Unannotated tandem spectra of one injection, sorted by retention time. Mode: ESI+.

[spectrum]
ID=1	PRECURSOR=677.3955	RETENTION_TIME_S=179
Product m/z I
102.060     135
117.081     150
133.071     288
141.153     191
142.153     162
175.111     166
177.092     170
221.115     202
278.160     139
283.155     146
288.160     137
301.197     146
309.192     250
315.196     226
331.173     151
397.201     146
453.305     150
489.256     188
563.309     186
649.971     153
675.424     388
677.402     999

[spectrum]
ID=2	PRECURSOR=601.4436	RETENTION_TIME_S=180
Product m/z I
133.076     250
164.974     456
177.095     210
178.990     999
179.989     195
180.969     339
180.989     151
194.981     492
195.982     152
196.960     188
196.999     485
210.977     245
212.992     301
214.970     255
228.988     258
246.995     301
253.027     163
267.067     192
281.085     148
283.062     182
331.194     209
601.443     819

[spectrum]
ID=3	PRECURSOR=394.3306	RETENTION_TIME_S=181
Product m/z I
113.100     31
118.982     34
134.090     273
135.096     32
152.098     31
158.987     42
164.991     31
167.029     42
170.987     32
173.004     66
181.041     35
185.005     31
187.021     36
188.996     85
233.944     37
239.050     45
322.244     49
323.249     56
331.165     43
352.145     33
392.317     37
394.328     999

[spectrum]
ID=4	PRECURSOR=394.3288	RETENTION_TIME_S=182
Product m/z I
113.902     28
115.958     34
116.978     35
133.968     21
134.091     202
139.000     23
142.991     23
158.970     22
158.985     31
159.005     21
160.987     26
170.988     28
172.979     25
174.983     60
184.975     23
209.073     29
215.882     22
241.062     32
322.241     67
324.248     48
349.169     43
394.329     999

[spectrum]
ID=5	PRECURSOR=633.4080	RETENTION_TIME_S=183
Product m/z I
133.089     109
139.033     131
141.156     140
151.080     93
169.051     109
190.054     97
191.113     85
193.766     93
199.085     137
200.084     89
212.113     87
221.125     127
258.096     87
301.206     106
331.195     140
345.181     107
500.269     98
516.344     88
555.131     92
577.333     92
630.383     95
633.407     999

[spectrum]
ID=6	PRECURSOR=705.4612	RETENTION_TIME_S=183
Product m/z I
103.070     62
124.074     101
147.095     77
158.090     63
166.080     101
173.091     101
184.883     75
235.145     60
279.188     63
296.160     67
439.173     92
445.259     73
551.307     63
659.695     132
663.100     60
701.766     87
702.772     105
703.095     79
703.214     68
703.433     97
703.504     198
705.463     999

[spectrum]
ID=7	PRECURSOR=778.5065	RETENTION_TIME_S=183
Product m/z I
120.991     102
131.085     92
133.086     93
141.158     164
157.097     144
177.105     204
199.198     154
203.084     114
232.117     96
257.177     154
257.237     145
264.195     112
272.190     100
316.219     127
343.190     99
402.257     93
487.340     96
684.419     104
721.966     93
731.123     127
776.492     123
778.509     999

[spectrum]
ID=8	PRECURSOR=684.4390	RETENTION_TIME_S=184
Product m/z I
102.059     71
117.084     68
133.077     219
162.984     72
199.087     104
200.198     64
221.130     105
233.162     70
353.158     80
473.306     82
563.350     97
565.328     67
629.390     97
663.094     78
665.771     67
671.404     65
679.430     102
681.525     70
682.092     197
682.449     322
682.761     200
684.439     999

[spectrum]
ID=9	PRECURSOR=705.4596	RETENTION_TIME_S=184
Product m/z I
129.069     127
133.076     136
144.069     187
177.104     130
199.139     110
210.109     152
249.155     121
308.360     106
317.179     140
495.240     156
607.372     126
650.064     104
658.427     104
664.428     118
702.437     125
702.579     114
702.766     262
703.087     182
703.424     149
703.512     203
703.770     183
705.460     999

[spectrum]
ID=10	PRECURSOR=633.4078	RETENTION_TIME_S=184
Product m/z I
102.062     136
124.077     117
133.076     123
161.110     168
162.995     112
173.087     123
204.084     126
236.151     125
238.117     115
250.179     113
261.146     154
272.189     121
309.706     117
438.260     118
449.808     123
457.301     118
466.696     121
475.279     180
590.008     115
619.036     118
628.099     131
633.408     999

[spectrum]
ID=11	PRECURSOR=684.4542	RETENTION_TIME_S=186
Product m/z I
123.053     74
174.073     65
174.808     68
199.199     78
217.117     66
221.130     112
221.180     68
229.208     102
249.060     73
250.181     85
257.236     95
264.164     67
400.260     68
489.298     67
620.053     73
629.075     66
640.086     74
663.423     91
682.113     150
682.463     113
682.776     97
684.456     999

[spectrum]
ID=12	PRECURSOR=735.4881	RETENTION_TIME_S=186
Product m/z I
124.078     72
157.080     71
166.087     65
188.774     83
217.117     72
221.151     104
309.209     69
356.655     74
429.292     67
447.271     72
472.370     67
518.314     77
581.328     72
678.437     74
704.666     65
732.141     91
732.799     183
733.141     93
733.454     66
733.503     164
733.605     71
735.486     999

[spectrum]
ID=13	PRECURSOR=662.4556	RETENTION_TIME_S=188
Product m/z I
115.094     113
117.090     132
133.083     132
143.021     99
151.093     112
152.084     99
177.112     124
180.109     101
190.995     162
207.043     121
232.129     102
249.067     125
346.679     113
495.267     105
496.275     150
579.351     107
600.380     106
614.753     106
641.431     105
659.514     106
659.771     121
662.456     999

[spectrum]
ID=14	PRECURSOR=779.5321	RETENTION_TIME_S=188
Product m/z I
103.074     127
117.091     127
133.088     170
211.027     127
233.172     175
305.936     157
325.125     148
330.234     150
344.262     143
351.872     147
367.268     123
554.369     125
569.455     209
681.398     155
702.470     138
713.503     145
732.800     148
737.491     159
776.488     125
777.540     270
777.612     155
779.528     999

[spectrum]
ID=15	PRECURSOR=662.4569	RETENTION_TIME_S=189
Product m/z I
94.071      123
144.077     160
167.097     109
175.139     118
177.112     181
199.151     130
220.167     110
247.110     114
266.188     133
281.842     112
467.809     117
475.298     156
486.045     122
603.413     114
605.886     114
614.080     122
619.086     120
622.020     171
659.108     175
659.506     145
659.777     153
662.458     999

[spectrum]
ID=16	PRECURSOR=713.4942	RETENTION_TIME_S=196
Product m/z I
103.009     179
107.966     181
124.043     203
153.940     171
161.118     165
211.801     163
226.860     163
227.081     176
231.164     163
257.248     261
284.810     171
287.183     165
329.209     256
351.230     184
403.238     221
439.780     163
445.778     210
479.219     168
490.983     168
510.846     192
514.289     181
713.487     999

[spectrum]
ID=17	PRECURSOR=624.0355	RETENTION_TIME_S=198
Product m/z I
331.953     22
393.970     39
413.976     29
415.972     21
455.987     45
475.994     38
477.989     56
540.005     147
558.017     51
622.029     999
624.033     23

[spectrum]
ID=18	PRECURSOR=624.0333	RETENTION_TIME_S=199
Product m/z I
331.952     22
393.969     36
413.976     27
455.988     28
475.992     31
477.988     62
540.006     132
541.011     36
558.015     40
622.029     999
624.033     23

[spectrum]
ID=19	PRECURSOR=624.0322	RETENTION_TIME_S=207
Product m/z I
331.953     20
393.970     39
413.976     28
415.970     27
455.985     27
475.992     33
477.987     51
540.006     105
558.016     38
622.029     999
624.033     25

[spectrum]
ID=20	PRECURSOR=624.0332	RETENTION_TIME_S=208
Product m/z I
125.990     21
331.954     28
393.969     34
413.974     33
415.973     24
455.986     34
475.993     46
477.988     71
540.006     140
541.007     26
558.014     67
622.029     999
624.032     27

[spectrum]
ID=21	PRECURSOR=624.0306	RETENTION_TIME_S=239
Product m/z I
393.969     33
413.975     22
415.970     22
455.985     30
475.991     29
477.988     43
540.005     124
558.014     38
622.029     999
624.032     25

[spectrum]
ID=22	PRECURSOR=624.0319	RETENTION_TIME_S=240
Product m/z I
331.951     20
393.969     31
455.985     30
475.993     29
477.987     50
540.004     120
558.013     43
622.028     999
624.031     22

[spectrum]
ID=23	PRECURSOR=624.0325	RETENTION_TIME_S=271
Product m/z I
393.969     29
413.975     21
455.985     23
475.992     27
477.987     48
540.004     116
558.014     37
622.028     999
624.030     22

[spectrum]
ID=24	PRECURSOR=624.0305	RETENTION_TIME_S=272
Product m/z I
393.969     35
413.975     21
415.970     20
455.986     25
475.992     27
477.988     47
540.005     112
558.015     41
622.028     999
624.030     20

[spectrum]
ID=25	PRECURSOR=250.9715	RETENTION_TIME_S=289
Product m/z I
97.970      80
98.986      54
112.967     83
113.964     173
114.962     57
115.958     999
116.961     73
124.021     77
131.924     67
133.970     227
134.971     68
140.962     79
143.085     69
149.932     55
153.980     70
158.041     54
167.916     77
170.923     72
185.933     69
187.917     64
224.125     70
224.923     55

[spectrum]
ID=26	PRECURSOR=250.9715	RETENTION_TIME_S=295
Product m/z I
98.974      61
99.985      60
115.959     999
116.958     224
131.982     81
133.970     195
134.975     90
148.938     58
151.942     61
151.977     134
160.910     58
167.916     73
170.954     82
178.912     60
185.935     72
186.920     61
190.100     65
190.932     106
206.977     62
208.909     78
215.887     63
247.894     67

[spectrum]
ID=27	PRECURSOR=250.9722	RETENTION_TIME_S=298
Product m/z I
114.962     230
115.960     999
116.956     94
132.901     87
133.969     382
149.910     98
152.948     90
163.943     92
167.917     86
167.966     86
168.920     78
174.902     97
177.910     103
185.927     82
197.944     114
203.937     182
208.940     119
212.015     90
216.920     101
224.922     105
226.916     171
228.860     98

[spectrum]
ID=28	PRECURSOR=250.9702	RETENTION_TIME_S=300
Product m/z I
98.952      73
98.986      86
99.985      77
107.061     71
112.956     88
114.966     88
115.959     999
116.960     118
117.959     82
127.887     64
133.969     305
140.972     68
152.945     63
175.910     66
177.019     67
178.891     84
185.932     97
187.944     77
193.000     82
206.971     64
208.923     64
226.949     77

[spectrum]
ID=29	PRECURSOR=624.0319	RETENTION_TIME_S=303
Product m/z I
393.969     31
413.975     24
455.986     28
475.992     33
477.988     55
540.004     122
558.015     41
622.029     999
624.031     24

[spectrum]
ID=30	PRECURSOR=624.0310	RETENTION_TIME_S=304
Product m/z I
393.969     35
413.974     21
455.986     25
475.992     29
477.988     48
540.004     120
558.015     42
622.029     999
624.032     20

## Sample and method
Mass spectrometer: maXis
This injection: run type: blank; method: aqueous extract, maXis
Study: Human dataset
Tags: Human, Gastrointestinal tract
Repository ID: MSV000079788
